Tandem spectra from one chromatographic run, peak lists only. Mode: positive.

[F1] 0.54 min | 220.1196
74.9533  3 / 90.0569  9 / 93.0196  3 / 99.0463  3 / 100.0427  3 / 104.0701  2 / 107.0858  2 / 109.0783  2 / 113.0329  3 / 120.0395  2 / 121.0532  2 / 124.0766  3 / 127.0514  2 / 131.0617  2 / 134.0272  2 / 136.0642  5 / 142.0869  3 / 148.0634  41 / 149.0614  6 / 157.0095  2 / 160.0622  5 / 184.1002  4 / 185.0858  2 / 189.0702  3 / 195.9707  2 / 202.1062  13 / 202.2278  2 / 220.1188  100

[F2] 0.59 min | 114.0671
90.9498  17 / 97.0643  19 / 100.9468  5 / 108.9563  9 / 114.0665  100

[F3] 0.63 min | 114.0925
74.9576  3 / 84.9055  6 / 90.9491  10 / 114.0928  100

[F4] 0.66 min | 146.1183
83.0837  9 / 84.0789  9 / 86.0965  10 / 100.1147  10 / 101.0607  14 / 105.9480  9 / 113.9636  7 / 118.0649  18 / 128.0562  11 / 128.1039  13 / 129.0461  9 / 129.0823  15 / 130.0830  12 / 146.1200  100

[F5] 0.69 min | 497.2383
86.0664  2 / 102.0713  3 / 115.8366  3 / 118.0893  4 / 128.9610  2 / 143.0728  2 / 156.0289  2 / 156.1024  2 / 164.0978  2 / 166.0876  2 / 174.9891  2 / 177.8568  2 / 178.0381  2 / 207.0543  3 / 233.0195  2 / 243.0021  2 / 259.9737  2 / 278.9969  2 / 350.1205  2 / 382.2418  3 / 389.2095  2 / 405.1298  2 / 422.0361  2 / 437.2372  2 / 441.0574  2 / 444.9158  2 / 495.2438  12 / 497.2377  100

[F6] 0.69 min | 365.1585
86.0327  4 / 107.0494  5 / 130.0560  5 / 130.0839  5 / 146.0126  5 / 149.0770  6 / 152.0865  4 / 156.0504  4 / 167.0867  6 / 183.1067  4 / 186.0723  4 / 187.0878  4 / 218.0900  4 / 235.0408  5 / 243.0567  5 / 254.9962  4 / 260.1228  4 / 272.9943  4 / 282.1386  6 / 291.0763  6 / 300.1295  4 / 314.9424  4 / 337.2124  6 / 345.2150  4 / 362.9961  5 / 363.1289  5 / 363.1613  16 / 365.1585  100

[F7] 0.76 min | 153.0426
110.0376  34 / 113.0598  7 / 120.0573  8 / 125.0566  11 / 135.0454  8 / 135.0934  11 / 137.0712  6 / 153.0427  100

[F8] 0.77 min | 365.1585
85.0299  3 / 114.0715  4 / 121.0337  4 / 123.0687  4 / 142.0682  4 / 143.0266  4 / 172.9586  3 / 181.0756  4 / 182.0438  3 / 205.0979  3 / 208.9432  3 / 213.1299  5 / 214.1088  3 / 234.1123  3 / 239.1092  3 / 245.0036  3 / 251.0832  4 / 252.1536  3 / 261.0485  4 / 263.1365  3 / 269.0075  3 / 272.0492  3 / 283.1165  3 / 337.2007  3 / 345.0933  3 / 363.0708  6 / 363.1656  24 / 365.1595  100

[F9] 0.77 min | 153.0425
110.0375  45 / 117.0682  5 / 134.0579  6 / 135.0443  8 / 136.1026  15 / 153.0420  100

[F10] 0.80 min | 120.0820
103.0592  7 / 120.0802  100

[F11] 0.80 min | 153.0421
81.0088  11 / 95.0534  11 / 95.0622  12 / 106.0333  11 / 106.0635  11 / 108.0219  17 / 110.0403  32 / 112.0087  25 / 112.0548  4 / 113.0884  13 / 113.9615  8 / 125.0423  9 / 129.9773  14 / 134.0629  14 / 145.0721  18 / 153.0398  100

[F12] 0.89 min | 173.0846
74.9321  11 / 84.0435  12 / 84.9582  49 / 90.9091  13 / 90.9584  11 / 100.0802  12 / 101.0620  20 / 108.0691  24 / 109.0999  4 / 113.9406  14 / 113.9666  13 / 114.0672  15 / 114.0906  33 / 126.0879  28 / 128.0608  11 / 128.1105  11 / 145.0593  16 / 146.0573  38 / 148.9785  12 / 155.0805  50 / 156.1021  25 / 162.0092  14 / 163.0261  15 / 171.1116  10 / 173.0878  100

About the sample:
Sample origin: Homo sapiens
Acquired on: maXis
This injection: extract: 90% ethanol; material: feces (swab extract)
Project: AMG 500 09202016
Accession: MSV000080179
